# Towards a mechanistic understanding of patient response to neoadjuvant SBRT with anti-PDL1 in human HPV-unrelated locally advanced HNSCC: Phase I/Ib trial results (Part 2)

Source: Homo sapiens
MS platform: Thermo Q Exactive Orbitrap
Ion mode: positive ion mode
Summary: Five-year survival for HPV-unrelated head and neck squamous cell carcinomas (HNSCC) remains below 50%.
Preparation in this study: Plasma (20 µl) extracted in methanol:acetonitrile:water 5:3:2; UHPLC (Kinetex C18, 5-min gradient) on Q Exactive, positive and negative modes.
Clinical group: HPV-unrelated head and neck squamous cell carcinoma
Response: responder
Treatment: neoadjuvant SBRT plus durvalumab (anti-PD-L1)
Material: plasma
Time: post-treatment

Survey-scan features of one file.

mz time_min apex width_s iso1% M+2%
176.996 3.95 7.9e4 5 - -
130.035 3.95 1.4e5 6 - -
129.959 3.96 3.3e5 7 - -
161.494 3.96 2.5e5 7 - -
117.024 3.96 1.7e5 6 - -
119.957 3.96 1.5e5 18 - -
311.970 3.96 1.5e5 3 - -
277.859 3.96 1.4e5 8 - -
338.907 3.96 1.4e5 4 - -
275.938 3.96 1.2e5 13 - -
242.022 3.96 1.2e5 7 - -
94.546 3.96 1.2e5 15 - -
102.066 3.96 1.1e5 18 - -
105.042 3.96 9.3e4 2 - -
222.016 3.96 3.8e5 7 - -
127.967 3.96 3.7e5 18 - -
96.961 3.96 3.7e5 7 - -
157.006 3.96 3.6e5 9 - -
333.913 3.96 3.5e5 25 - -
135.992 3.96 3.1e5 15 - -
326.920 3.96 2.5e5 10 - -
247.943 3.96 2.5e5 13 - -
327.918 3.96 2.3e5 9 - -
336.909 3.96 2.2e5 10 - -
223.014 3.96 2.1e5 8 - -
316.891 3.96 1.9e5 4 - -
103.955 3.96 1.9e5 7 - -
310.856 3.96 1.8e5 11 - -
229.011 3.96 1.5e5 20 - -
442.970 3.96 1.4e5 13 - -
144.043 3.96 9.1e4 19 - -
250.941 3.96 8.5e4 5 - -
193.999 3.97 1.5e5 15 - -
335.909 3.97 1.4e5 15 - -
112.956 3.97 1.2e5 8 - -
197.013 3.97 8.2e4 6 - -
108.961 3.97 1.2e5 6 - -
316.927 3.97 7.3e4 5 - -
72.937 3.98 3.4e5 1 - -
142.980 3.98 7.2e4 3 - -
108.524 3.98 6.9e4 3 - -
197.001 3.98 2.7e5 14 - -
142.959 3.98 1.5e5 12 - -
100.932 3.98 1.1e5 8 - -
188.512 3.98 1.1e5 14 - -
167.982 3.99 1.8e5 5 - -
195.024 3.99 8.3e4 9 - -
158.154 3.99 7.0e4 2 - -
168.484 3.99 1.7e5 13 - -
107.517 3.99 1.5e5 10 - -
141.951 3.99 1.1e5 7 - -
165.994 3.99 9.9e4 15 - -
133.033 4.00 3.2e5 4 - -
196.993 4.00 2.5e5 22 - -
332.911 4.00 2.0e5 10 - -
197.037 4.00 1.9e5 11 - -
169.002 4.00 1.8e5 14 - -
193.006 4.00 1.1e5 14 - -
96.972 4.00 1.1e5 7 - -
213.147 4.00 1.0e5 8 - -
210.009 4.00 6.8e4 2 - -
85.067 4.00 6.6e4 3 - -
125.972 4.00 3.1e5 24 - -
105.520 4.00 1.6e5 9 - -
189.980 4.00 9.2e4 5 - -
113.007 4.00 8.5e4 9 - -
92.006 4.01 1.5e5 7 - -
67.996 4.01 1.1e5 6 - -
243.497 4.02 1.1e5 3 - -
131.023 4.02 1.1e5 7 - -
305.919 4.02 6.4e4 3 - -
166.004 4.03 2.5e5 17 - -
147.970 4.03 2.4e5 5 - -
193.504 4.03 2.3e5 19 - -
125.964 4.03 2.2e5 17 - -
127.972 4.03 1.9e5 11 - -
176.991 4.03 1.8e5 3 - -
175.511 4.03 1.5e5 8 - -
151.996 4.03 1.3e5 15 - -
315.929 4.03 1.2e5 10 - -
142.967 4.03 1.2e5 17 - -
488.960 4.03 1.1e5 5 - -
184.961 4.03 1.0e5 14 - -
215.009 4.03 1.0e5 11 - -
567.114 4.03 9.4e4 5 - -
490.997 4.03 8.0e4 5 - -
94.547 4.03 5.8e4 2 - -
251.928 4.03 5.5e4 3 - -
313.928 4.03 2.4e5 13 - -
201.991 4.03 1.8e5 9 - -
166.476 4.03 1.4e5 8 - -
190.967 4.03 1.2e5 13 - -
212.011 4.03 1.2e5 7 - -
242.022 4.03 9.2e4 4 - -
326.937 4.04 1.3e5 13 - -
172.990 4.04 1.1e5 4 - -
105.016 4.04 7.4e4 3 - -
169.997 4.04 2.2e5 20 - -
205.045 4.04 1.3e5 11 - -
235.973 4.04 1.1e5 8 - -
